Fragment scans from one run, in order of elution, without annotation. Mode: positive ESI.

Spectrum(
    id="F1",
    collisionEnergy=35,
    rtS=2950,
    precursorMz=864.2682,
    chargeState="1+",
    ions=[(249.0255, 2), (251.0848, 9), (265.1084, 6), (267.0745, 26), (281.1995, 46), (296.9094, 4), (298.8752, 3), (325.0887, 13), (326.8445, 2), (341.1258, 22), (355.1271, 100), (370.9693, 38), (414.9431, 5), (428.9733, 30), (444.2644, 4), (445.0363, 32), (501.5290, 3), (503.0626, 11), (518.6282, 4), (576.8126, 6), (814.2763, 13)]
)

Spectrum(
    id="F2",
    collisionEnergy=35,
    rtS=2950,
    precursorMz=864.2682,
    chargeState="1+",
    ions=[(249.1067, 8), (251.1034, 8), (252.1552, 3), (264.9666, 7), (267.0440, 30), (268.0993, 6), (281.1106, 43), (282.1227, 9), (284.9628, 3), (296.7372, 5), (297.7917, 4), (325.0131, 11), (327.0913, 2), (341.1398, 30), (342.0821, 5), (355.0291, 100), (356.0740, 23), (358.9241, 2), (370.7825, 32), (371.7245, 12), (415.0186, 4), (428.9597, 39), (429.9863, 13), (444.8536, 27), (445.9303, 8), (502.7739, 22), (503.8754, 7), (518.7911, 10), (576.3609, 4), (577.6004, 3), (814.5524, 8), (815.7520, 4)]
)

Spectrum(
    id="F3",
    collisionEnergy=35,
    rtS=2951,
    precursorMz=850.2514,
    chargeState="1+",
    ions=[(249.1443, 3), (251.1054, 4), (265.0886, 3), (267.0695, 18), (281.1419, 34), (296.9679, 4), (325.0143, 7), (341.1077, 16), (355.0281, 100), (370.9381, 24), (429.0103, 26), (444.9133, 27), (502.7944, 23), (518.7872, 8), (575.7704, 2), (576.6158, 13), (592.3875, 3), (798.7061, 2), (813.7355, 12), (814.5446, 63), (815.5800, 3)]
)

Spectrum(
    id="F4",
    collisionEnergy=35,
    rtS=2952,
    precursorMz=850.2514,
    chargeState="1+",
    ions=[(251.1686, 4), (267.0270, 15), (268.0165, 7), (281.1269, 21), (282.1583, 6), (285.1382, 3), (285.8931, 3), (296.7267, 3), (298.1852, 3), (324.7914, 9), (341.0418, 4), (342.0582, 16), (355.0420, 72), (356.1837, 23), (370.9712, 16), (372.0068, 14), (414.9724, 4), (429.0447, 22), (430.1269, 8), (444.7629, 29), (445.7622, 4), (461.7189, 6), (502.9731, 28), (503.8148, 12), (520.2707, 4), (577.1154, 4), (688.4575, 3), (690.8346, 2), (753.3052, 2), (758.5570, 4), (764.4658, 3), (798.6022, 5), (813.5024, 20), (814.4827, 62), (815.5422, 100), (832.7206, 5)]
)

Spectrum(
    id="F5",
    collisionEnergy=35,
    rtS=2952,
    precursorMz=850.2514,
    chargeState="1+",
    ions=[(253.1293, 7), (267.0757, 10), (268.0474, 8), (268.9897, 5), (281.0571, 20), (295.9678, 5), (297.1942, 4), (326.9233, 7), (355.0662, 27), (356.0208, 53), (357.0841, 27), (370.6505, 4), (372.1002, 5), (373.0453, 6), (388.8106, 4), (429.0986, 17), (429.9495, 6), (431.0998, 5), (439.1508, 4), (444.9842, 8), (446.0422, 18), (446.9041, 8), (502.8049, 8), (504.0488, 17), (504.9401, 8), (519.9194, 5), (577.0233, 13), (577.8030, 7), (579.1022, 7), (631.1422, 5), (693.0037, 4), (800.3695, 5), (815.3398, 100), (816.0098, 30), (816.6703, 73), (834.7528, 8)]
)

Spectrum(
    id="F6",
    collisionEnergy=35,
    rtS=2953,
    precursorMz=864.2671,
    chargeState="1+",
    ions=[(249.0667, 6), (251.0742, 9), (265.1448, 5), (267.1432, 33), (269.0748, 5), (281.1205, 45), (296.8416, 7), (325.0245, 14), (327.1410, 8), (341.0963, 24), (355.1617, 100), (370.9360, 42), (399.0966, 2), (415.0776, 4), (428.9135, 25), (444.8925, 43), (502.9571, 14), (518.8019, 10), (576.3828, 3), (813.9683, 5), (814.6334, 11)]
)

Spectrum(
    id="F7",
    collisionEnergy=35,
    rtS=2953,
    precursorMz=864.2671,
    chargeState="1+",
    ions=[(249.1373, 5), (251.0989, 9), (265.1519, 4), (267.0966, 26), (268.1579, 4), (268.8420, 3), (281.0757, 44), (282.0775, 10), (285.1031, 2), (297.0306, 8), (298.7740, 2), (324.9588, 11), (326.0639, 2), (341.0472, 29), (342.1025, 7), (355.0593, 100), (355.9866, 20), (370.8266, 40), (372.0671, 7), (415.0939, 4), (428.9127, 25), (430.0367, 10), (444.9181, 32), (445.8667, 8), (502.9622, 19), (503.9805, 3), (518.7085, 4), (519.7603, 2), (576.4389, 5), (577.4020, 3), (814.0454, 5), (814.7451, 8), (815.6060, 6), (846.7291, 4)]
)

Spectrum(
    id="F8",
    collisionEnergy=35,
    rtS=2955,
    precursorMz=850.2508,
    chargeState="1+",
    ions=[(249.1952, 3), (251.0567, 7), (265.0322, 4), (267.1384, 18), (281.1123, 33), (284.8446, 3), (296.9189, 8), (325.1215, 9), (340.9720, 19), (355.1008, 100), (370.3210, 3), (370.9853, 27), (428.4150, 2), (429.0841, 25), (444.9619, 31), (502.8144, 29), (518.8650, 10), (576.5911, 16), (592.4321, 4), (798.4017, 4), (813.7332, 10), (814.5404, 61), (815.7126, 5)]
)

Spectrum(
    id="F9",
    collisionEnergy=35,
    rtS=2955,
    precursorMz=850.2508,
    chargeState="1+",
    ions=[(251.0069, 10), (266.9056, 25), (268.0899, 6), (281.1554, 47), (282.1807, 6), (284.9674, 6), (296.8965, 7), (325.1700, 5), (339.1683, 4), (341.1357, 48), (342.1655, 5), (355.0547, 97), (356.0888, 22), (370.9778, 43), (372.0339, 3), (429.0065, 23), (430.0786, 5), (444.9312, 37), (445.8671, 15), (458.9955, 5), (470.5120, 3), (487.5657, 6), (494.5530, 3), (497.4479, 4), (502.9907, 20), (504.0862, 6), (519.0714, 14), (576.2730, 18), (577.0068, 4), (682.3397, 7), (776.9503, 4), (799.5266, 4), (813.9854, 28), (814.7192, 82), (815.6839, 100), (832.4487, 6)]
)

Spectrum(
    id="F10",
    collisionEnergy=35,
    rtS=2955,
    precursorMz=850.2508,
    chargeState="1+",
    ions=[(251.8313, 6), (267.1978, 6), (281.1124, 44), (282.1046, 12), (283.1125, 10), (284.9089, 4), (296.9927, 9), (326.6943, 7), (341.1464, 6), (342.1425, 7), (343.0591, 11), (354.8979, 42), (356.0018, 29), (357.1444, 17), (373.0050, 8), (416.9348, 7), (429.1514, 19), (429.9408, 9), (431.3494, 7), (444.8350, 9), (445.8033, 11), (456.5139, 7), (496.3145, 9), (502.7834, 9), (504.0228, 14), (505.0186, 10), (518.6107, 8), (578.1180, 6), (593.3585, 4), (774.3906, 4), (802.4800, 5), (813.8028, 9), (814.8452, 28), (815.4870, 44), (816.1062, 100), (816.7841, 26)]
)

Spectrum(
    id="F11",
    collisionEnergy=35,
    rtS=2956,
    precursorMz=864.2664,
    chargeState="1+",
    ions=[(249.1160, 4), (251.0418, 4), (264.9637, 6), (267.0126, 27), (281.1186, 44), (294.7124, 2), (297.0366, 8), (325.1321, 14), (341.0328, 23), (355.0746, 100), (356.3160, 3), (358.2234, 5), (370.8914, 49), (401.1123, 3), (415.1476, 2), (429.0241, 31), (444.8683, 44), (502.3387, 4), (502.9625, 12), (518.2951, 2), (519.1117, 4), (536.6748, 3), (576.1242, 3), (775.2880, 2), (814.4681, 13), (844.9819, 3)]
)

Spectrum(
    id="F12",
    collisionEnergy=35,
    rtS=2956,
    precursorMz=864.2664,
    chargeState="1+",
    ions=[(249.1056, 4), (249.7860, 3), (251.0607, 5), (251.9609, 3), (265.1682, 7), (267.0684, 24), (268.0928, 8), (269.0831, 3), (281.0165, 37), (282.1818, 12), (284.8407, 3), (297.0370, 7), (298.0802, 2), (325.0754, 15), (326.0276, 6), (327.0132, 3), (341.0732, 17), (342.2194, 4), (355.0247, 100), (356.0312, 31), (370.9319, 38), (371.8448, 5), (416.0407, 6), (429.0622, 24), (429.8574, 11), (444.8214, 32), (445.9437, 15), (502.8831, 13), (503.8185, 5), (518.5577, 7), (519.4848, 2), (576.7325, 5), (814.2006, 6), (815.0677, 7), (815.9833, 6), (836.9950, 2)]
)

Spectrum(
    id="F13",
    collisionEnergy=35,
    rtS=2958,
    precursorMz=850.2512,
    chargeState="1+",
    ions=[(249.0651, 4), (250.9732, 4), (265.1997, 3), (267.0366, 17), (281.1147, 35), (297.0571, 3), (325.0656, 7), (341.0559, 15), (355.0486, 100), (370.9117, 27), (429.0391, 24), (444.8629, 29), (462.4552, 2), (502.8511, 28), (518.8314, 8), (575.9288, 3), (576.6634, 11), (592.5937, 3), (798.1147, 3), (813.8086, 15), (814.5533, 55), (815.6096, 3)]
)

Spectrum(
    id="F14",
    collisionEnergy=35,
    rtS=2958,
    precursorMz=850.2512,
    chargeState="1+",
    ions=[(248.9987, 11), (252.0369, 5), (266.9387, 16), (268.1142, 6), (269.1163, 5), (281.1149, 37), (283.0578, 7), (285.3434, 7), (296.9031, 8), (297.8190, 7), (341.0934, 24), (355.0811, 88), (355.9088, 48), (370.8611, 23), (371.8720, 7), (417.3157, 4), (429.0518, 12), (430.1315, 12), (444.1904, 8), (445.0632, 10), (445.9504, 28), (502.6623, 12), (503.4808, 13), (504.1799, 11), (519.1190, 5), (519.7699, 7), (576.6948, 9), (577.8710, 16), (735.5964, 6), (763.3336, 6), (799.6054, 5), (804.3021, 6), (814.4058, 84), (815.4001, 100), (816.1092, 5), (818.2125, 8)]
)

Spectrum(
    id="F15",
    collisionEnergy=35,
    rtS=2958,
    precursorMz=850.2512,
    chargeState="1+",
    ions=[(251.1384, 17), (263.9556, 4), (267.0302, 15), (269.0768, 7), (281.1427, 34), (282.0620, 25), (283.2322, 4), (327.2701, 5), (341.0016, 15), (343.1741, 12), (354.9581, 58), (355.9320, 29), (357.0273, 24), (371.1078, 8), (372.0263, 4), (373.3353, 6), (387.9514, 4), (415.7131, 4), (429.0687, 11), (429.9790, 9), (444.5354, 15), (445.4154, 18), (504.0081, 5), (505.0803, 14), (519.0974, 5), (575.7189, 4), (578.0749, 10), (578.8494, 5), (647.1096, 5), (713.3468, 4), (752.2048, 3), (800.0639, 4), (814.8224, 11), (815.5048, 91), (816.5008, 100), (834.7399, 4)]
)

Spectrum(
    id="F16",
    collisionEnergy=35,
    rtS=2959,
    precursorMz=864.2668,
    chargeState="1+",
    ions=[(249.0548, 2), (251.1207, 2), (265.0185, 8), (267.1563, 26), (269.0332, 3), (280.9760, 49), (295.3570, 2), (296.7974, 7), (325.0726, 11), (327.0918, 4), (338.9771, 3), (341.1395, 26), (355.1711, 100), (358.6730, 5), (370.9214, 53), (389.1403, 3), (415.0741, 8), (429.0806, 25), (444.3915, 7), (445.0477, 28), (502.3091, 7), (503.0509, 8), (518.8727, 4), (773.7342, 2), (813.4288, 3), (814.5451, 4), (831.5667, 2)]
)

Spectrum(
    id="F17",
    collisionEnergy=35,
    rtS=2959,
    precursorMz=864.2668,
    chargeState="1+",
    ions=[(249.1060, 3), (251.0533, 8), (252.1385, 2), (265.0160, 3), (266.0791, 2), (267.0496, 23), (281.0908, 47), (282.1315, 8), (325.0958, 8), (326.2621, 2), (327.0652, 2), (341.0480, 23), (341.9592, 5), (355.0639, 100), (356.1610, 19), (370.8861, 44), (371.9001, 8), (415.0250, 3), (428.9215, 28), (429.9705, 9), (444.9280, 23), (445.8916, 10), (502.6890, 9), (503.8907, 6), (814.3145, 17), (815.5781, 10), (846.2202, 2)]
)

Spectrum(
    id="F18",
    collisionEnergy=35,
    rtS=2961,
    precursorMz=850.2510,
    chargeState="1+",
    ions=[(249.1296, 3), (251.0892, 5), (265.0789, 4), (267.0681, 16), (281.1186, 36), (296.9230, 5), (325.0279, 7), (341.0307, 16), (355.0731, 100), (356.1508, 5), (358.6872, 2), (370.8958, 26), (429.0109, 23), (444.8669, 30), (502.8104, 27), (518.8849, 7), (576.5345, 16), (813.7271, 10), (814.5654, 69), (815.7333, 6)]
)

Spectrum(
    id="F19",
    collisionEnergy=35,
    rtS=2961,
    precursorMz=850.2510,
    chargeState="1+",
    ions=[(250.8796, 5), (267.0125, 18), (281.1120, 31), (282.1598, 16), (297.0231, 5), (325.1981, 5), (327.1852, 9), (341.1501, 11), (341.8157, 8), (355.0943, 76), (356.0065, 24), (371.0494, 24), (371.8824, 12), (415.3731, 17), (428.9038, 9), (429.9916, 7), (443.3247, 10), (445.0533, 14), (445.9120, 16), (502.8357, 33), (504.1007, 18), (557.2956, 9), (565.4813, 5), (576.8171, 9), (577.6755, 5), (592.9073, 4), (593.6483, 7), (659.4283, 4), (720.7657, 3), (791.0849, 10), (814.5651, 70), (815.4379, 100), (816.1254, 11), (823.9474, 4), (832.5273, 6), (833.3298, 5)]
)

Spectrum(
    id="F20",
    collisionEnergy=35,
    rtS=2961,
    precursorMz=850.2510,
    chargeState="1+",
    ions=[(251.0864, 7), (265.1429, 5), (267.1062, 10), (268.1113, 3), (281.0888, 7), (281.8644, 9), (283.0630, 3), (326.9059, 4), (341.1865, 4), (343.0509, 3), (355.1823, 33), (356.1115, 34), (357.1899, 5), (370.9693, 11), (428.8961, 6), (430.0094, 13), (447.2360, 4), (479.3782, 3), (480.8339, 3), (503.0447, 7), (504.8194, 4), (549.6616, 3), (577.5471, 3), (593.7610, 6), (667.4262, 4), (736.6256, 4), (770.5739, 5), (782.1484, 4), (789.0907, 5), (799.5042, 4), (805.2178, 5), (814.8443, 45), (815.5949, 100), (816.4623, 90), (824.2949, 5), (833.3106, 8)]
)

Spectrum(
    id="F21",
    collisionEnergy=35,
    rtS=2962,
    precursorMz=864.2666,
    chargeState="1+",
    ions=[(251.0806, 9), (265.0114, 3), (266.9986, 24), (281.0549, 57), (285.0498, 2), (297.0969, 4), (325.0352, 6), (327.0502, 2), (341.0438, 26), (354.9748, 100), (358.4126, 5), (370.9909, 39), (415.0113, 7), (428.9857, 25), (444.9084, 29), (462.5507, 2), (495.0397, 4), (502.9459, 27), (518.7713, 9), (792.4695, 2), (814.3395, 24), (845.4797, 4)]
)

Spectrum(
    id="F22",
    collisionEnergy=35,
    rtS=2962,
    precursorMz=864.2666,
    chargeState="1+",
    ions=[(249.0077, 3), (250.9945, 12), (252.0258, 4), (265.0649, 6), (267.0201, 29), (268.0753, 4), (281.1104, 37), (282.2971, 13), (296.9770, 4), (325.0737, 14), (326.2694, 3), (327.0564, 4), (341.1569, 27), (342.1114, 7), (355.0801, 100), (356.1094, 27), (370.8978, 40), (371.9811, 21), (388.1209, 2), (415.2819, 2), (429.0161, 23), (430.1743, 9), (444.8070, 44), (445.9529, 7), (502.8999, 10), (503.8738, 11), (518.8817, 13), (805.4528, 2), (814.4152, 14), (815.1379, 3), (846.8405, 3)]
)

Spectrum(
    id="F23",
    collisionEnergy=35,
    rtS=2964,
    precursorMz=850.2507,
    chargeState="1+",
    ions=[(249.0488, 3), (251.0988, 6), (265.2030, 3), (267.0065, 17), (281.0455, 36), (297.0189, 5), (325.0408, 6), (341.0953, 15), (355.0620, 100), (370.9141, 27), (429.0237, 20), (444.8721, 27), (502.2172, 5), (502.9567, 20), (518.7579, 9), (575.8927, 3), (576.7176, 11), (592.7128, 3), (813.2863, 4), (814.4375, 64), (815.6298, 2)]
)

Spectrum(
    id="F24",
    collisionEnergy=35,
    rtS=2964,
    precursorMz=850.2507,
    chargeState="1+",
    ions=[(250.0395, 3), (267.0883, 41), (268.2110, 5), (281.0689, 30), (281.9680, 4), (296.8332, 21), (311.3702, 6), (327.0481, 7), (328.0399, 5), (341.0726, 15), (341.9869, 9), (352.9538, 6), (355.0290, 84), (356.0847, 59), (359.7510, 10), (370.9782, 16), (371.9485, 11), (397.1119, 4), (428.9760, 37), (443.2646, 6), (445.0327, 35), (445.9198, 19), (462.1301, 4), (492.3801, 4), (502.9949, 34), (519.6866, 8), (576.5333, 10), (592.5178, 5), (735.3881, 6), (758.9402, 4), (790.6624, 5), (798.6948, 13), (801.2921, 4), (814.3468, 88), (815.5875, 100), (835.4922, 5)]
)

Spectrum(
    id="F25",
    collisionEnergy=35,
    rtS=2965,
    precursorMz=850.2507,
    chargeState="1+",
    ions=[(266.2529, 6), (268.0499, 14), (269.2393, 7), (281.0415, 38), (284.8270, 19), (298.7264, 6), (299.3371, 10), (325.0240, 4), (329.0810, 5), (341.0141, 4), (342.9135, 8), (354.9604, 100), (356.0813, 61), (357.0579, 48), (358.4089, 6), (370.8813, 13), (372.1123, 9), (392.4546, 11), (415.0460, 13), (429.1663, 4), (429.9572, 8), (444.7641, 15), (446.4849, 21), (471.4095, 6), (503.0970, 20), (503.8849, 17), (506.9687, 7), (526.1727, 12), (570.5069, 6), (576.8093, 8), (578.6543, 5), (805.3600, 11), (814.4112, 18), (815.6336, 76), (816.6385, 96), (833.7471, 22)]
)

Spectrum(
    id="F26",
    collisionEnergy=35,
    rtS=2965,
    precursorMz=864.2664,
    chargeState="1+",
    ions=[(249.0201, 3), (250.8587, 10), (264.9394, 3), (267.0378, 33), (281.1165, 38), (297.0845, 8), (325.1475, 16), (341.1361, 38), (355.0892, 100), (370.0115, 5), (370.8794, 40), (415.1585, 4), (429.0007, 35), (444.9137, 32), (502.5453, 12), (503.2255, 14), (592.8460, 3), (778.6412, 3), (813.8814, 2), (814.8258, 7), (847.2088, 5)]
)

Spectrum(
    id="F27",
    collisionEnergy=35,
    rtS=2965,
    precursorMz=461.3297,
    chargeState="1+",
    ions=[(177.0675, 4), (191.0447, 18), (193.0393, 100), (207.1231, 86), (209.0871, 21), (210.8615, 2), (224.9380, 14)]
)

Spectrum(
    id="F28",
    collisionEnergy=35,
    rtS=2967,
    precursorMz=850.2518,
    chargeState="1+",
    ions=[(249.0364, 4), (251.0302, 6), (265.1381, 3), (267.1404, 14), (281.1924, 34), (297.0090, 5), (325.1352, 7), (341.0465, 15), (355.0517, 100), (356.0680, 3), (370.8314, 20), (428.9870, 24), (444.8090, 28), (502.2833, 3), (502.9043, 21), (518.8864, 10), (576.4387, 14), (592.4713, 3), (813.5954, 10), (814.5390, 59), (815.6435, 7)]
)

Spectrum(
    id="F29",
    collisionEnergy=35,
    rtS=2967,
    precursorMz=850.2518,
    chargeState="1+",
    ions=[(249.1529, 5), (251.0302, 7), (251.9476, 3), (267.1951, 3), (268.2453, 8), (281.0605, 23), (281.8943, 6), (287.3008, 3), (297.7567, 2), (328.1632, 5), (341.0259, 8), (342.2086, 8), (355.0623, 61), (356.2122, 43), (371.0998, 37), (372.0197, 6), (389.2937, 4), (428.8915, 10), (429.9269, 16), (444.9379, 18), (486.8252, 3), (503.0392, 10), (503.8286, 8), (544.0616, 5), (577.3193, 7), (592.7128, 3), (694.4521, 2), (766.6205, 3), (788.3040, 3), (790.6654, 3), (798.5548, 7), (803.8859, 4), (813.5552, 7), (814.3779, 26), (815.5136, 100), (832.8201, 4)]
)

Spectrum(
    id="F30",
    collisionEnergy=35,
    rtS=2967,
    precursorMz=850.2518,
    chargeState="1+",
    ions=[(265.7270, 9), (266.9472, 26), (281.1696, 14), (282.1525, 9), (283.2514, 9), (313.2121, 5), (326.0236, 16), (340.8152, 6), (342.1261, 8), (355.1605, 30), (356.0007, 19), (357.1243, 42), (371.8873, 5), (429.0629, 19), (430.2456, 5), (431.0798, 13), (444.5056, 10), (503.0957, 13), (504.0723, 30), (520.5788, 8), (549.4538, 9), (577.6903, 8), (579.4040, 8), (593.3572, 5), (599.3134, 10), (668.2012, 14), (721.7890, 6), (735.7960, 7), (779.3521, 7), (797.3155, 11), (799.4000, 7), (814.3235, 8), (815.4725, 33), (816.2244, 100), (816.9302, 51), (833.3531, 8)]
)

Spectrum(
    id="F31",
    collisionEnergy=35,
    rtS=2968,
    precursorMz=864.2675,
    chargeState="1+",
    ions=[(249.1520, 2), (251.1955, 10), (264.9632, 5), (267.1154, 17), (269.0797, 3), (281.1229, 34), (297.0219, 8), (324.9863, 10), (327.1245, 3), (341.0368, 20), (355.1078, 100), (370.1322, 3), (371.0182, 21), (415.0349, 6), (428.9792, 25), (444.8762, 29), (495.5269, 2), (502.9037, 15), (518.3246, 4), (576.4854, 4), (814.4036, 9), (846.0999, 3)]
)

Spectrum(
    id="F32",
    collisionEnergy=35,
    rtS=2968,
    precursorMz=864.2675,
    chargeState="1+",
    ions=[(249.0827, 3), (250.0715, 3), (251.0401, 11), (265.1289, 5), (267.0031, 27), (268.1116, 6), (281.1688, 50), (282.0370, 12), (284.6926, 2), (296.9355, 5), (325.0197, 16), (341.1283, 31), (342.1477, 6), (355.0104, 100), (356.0454, 25), (370.9508, 43), (371.9927, 9), (415.0446, 6), (428.9446, 24), (430.0738, 10), (444.8816, 38), (446.1183, 15), (502.8994, 24), (503.7652, 3), (527.7593, 2), (576.5819, 9), (592.3228, 2), (775.2322, 2), (814.2863, 10), (815.3931, 13), (833.5341, 2), (847.7852, 4)]
)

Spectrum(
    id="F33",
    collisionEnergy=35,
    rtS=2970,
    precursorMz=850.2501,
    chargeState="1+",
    ions=[(249.1752, 4), (251.0651, 5), (264.9583, 3), (266.9795, 17), (281.0308, 33), (296.9926, 3), (325.0475, 4), (341.0586, 18), (355.0806, 100), (355.9988, 6), (370.8441, 28), (429.0071, 19), (444.8277, 29), (445.8441, 3), (502.7595, 22), (503.9199, 2), (518.4138, 5), (519.1086, 4), (575.9664, 4), (576.7513, 10), (592.7197, 4), (813.8220, 11), (814.5446, 65), (815.7862, 6)]
)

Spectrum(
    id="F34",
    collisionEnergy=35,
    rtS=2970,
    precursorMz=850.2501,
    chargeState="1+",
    ions=[(249.1905, 4), (267.0921, 7), (268.1241, 3), (279.1668, 3), (281.1262, 22), (294.8655, 5), (297.6779, 4), (324.8566, 12), (341.0659, 7), (341.8599, 4), (355.0110, 69), (356.1102, 21), (370.9318, 15), (371.8839, 4), (428.9141, 12), (429.8499, 5), (444.8163, 18), (445.9999, 11), (462.4911, 4), (500.3131, 2), (502.8386, 14), (503.9424, 4), (519.2882, 3), (576.2498, 8), (576.9037, 7), (577.6581, 9), (578.5053, 5), (593.0735, 8), (690.1262, 2), (783.2117, 5), (798.1904, 5), (799.1188, 6), (804.8443, 3), (814.3788, 52), (815.3448, 100), (822.0635, 3)]
)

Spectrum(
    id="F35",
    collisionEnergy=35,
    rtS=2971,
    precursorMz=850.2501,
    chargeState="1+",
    ions=[(251.1181, 5), (266.9135, 16), (281.0971, 31), (282.2076, 10), (283.1670, 10), (292.1716, 4), (296.9662, 15), (300.1057, 4), (326.8973, 6), (341.3858, 4), (355.1598, 31), (356.2335, 46), (357.1912, 14), (370.9627, 21), (429.0858, 8), (431.1003, 6), (444.2929, 5), (444.9809, 15), (445.8431, 17), (446.7045, 8), (504.2668, 6), (577.8024, 7), (590.8243, 7), (598.5900, 8), (607.6593, 6), (621.3118, 6), (628.5473, 6), (649.5700, 4), (686.5925, 6), (743.4260, 4), (753.0625, 5), (791.8692, 4), (799.4772, 4), (800.1948, 6), (815.4944, 62), (816.5666, 100)]
)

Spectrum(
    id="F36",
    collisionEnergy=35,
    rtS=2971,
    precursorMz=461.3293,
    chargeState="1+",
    ions=[(176.9731, 4), (191.0401, 15), (193.0184, 100), (207.1343, 86), (209.0059, 17), (210.9714, 6), (224.9760, 9)]
)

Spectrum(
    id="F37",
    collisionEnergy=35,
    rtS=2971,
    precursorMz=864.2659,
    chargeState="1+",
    ions=[(249.1725, 2), (251.0329, 6), (265.0227, 8), (266.9868, 19), (281.1170, 41), (284.9865, 5), (297.0606, 4), (324.9663, 8), (327.1715, 6), (341.0654, 23), (355.0640, 100), (370.9554, 37), (413.4875, 2), (414.8591, 3), (428.9838, 23), (444.7909, 28), (488.5090, 4), (495.4004, 3), (502.8233, 25), (518.8643, 9), (774.9387, 3), (813.7687, 10), (814.5737, 5), (845.5203, 13), (846.4195, 2)]
)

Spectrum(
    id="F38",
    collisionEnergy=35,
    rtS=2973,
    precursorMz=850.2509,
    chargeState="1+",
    ions=[(249.1187, 2), (251.0886, 4), (265.1621, 2), (267.0225, 19), (281.0475, 38), (296.8436, 4), (325.0695, 7), (341.0685, 16), (355.0317, 100), (356.0662, 2), (370.9056, 26), (415.0317, 2), (429.0584, 26), (444.8776, 32), (502.8160, 29), (518.8635, 8), (576.4089, 17), (592.6118, 4), (813.5402, 5), (814.3980, 66), (815.5483, 8)]
)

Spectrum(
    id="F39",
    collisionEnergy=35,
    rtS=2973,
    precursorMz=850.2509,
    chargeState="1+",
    ions=[(267.0808, 9), (270.1823, 2), (281.2670, 17), (282.1859, 9), (327.1091, 3), (327.9847, 2), (341.2576, 13), (342.1628, 4), (355.0557, 59), (356.1475, 21), (371.0110, 10), (428.9615, 10), (446.2700, 5), (502.7850, 3), (503.5901, 4), (506.3701, 3), (519.6501, 2), (547.2916, 2), (576.6379, 10), (577.8698, 6), (578.7933, 3), (652.3381, 3), (748.6509, 2), (777.9449, 3), (779.1672, 3), (787.3455, 3), (798.9682, 2), (814.4205, 38), (815.6379, 100), (833.3864, 2)]
)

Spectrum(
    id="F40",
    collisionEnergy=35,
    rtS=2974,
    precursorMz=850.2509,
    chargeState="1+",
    ions=[(252.0063, 3), (267.1445, 25), (268.1126, 3), (269.0811, 6), (281.0789, 21), (282.2664, 3), (297.0205, 7), (324.9069, 2), (341.0748, 11), (342.8304, 4), (355.0909, 21), (356.0348, 21), (356.9962, 17), (371.9114, 6), (428.9987, 3), (430.0313, 8), (445.0229, 24), (445.8845, 13), (446.8036, 5), (505.0342, 6), (554.9061, 2), (665.5772, 5), (746.6667, 11), (791.5719, 2), (807.4959, 3), (813.7920, 3), (815.6469, 77), (816.5423, 100), (817.2786, 11), (833.3370, 12), (834.8419, 12)]
)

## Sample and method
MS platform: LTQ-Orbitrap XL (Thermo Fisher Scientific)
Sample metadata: a blank or control run
Title: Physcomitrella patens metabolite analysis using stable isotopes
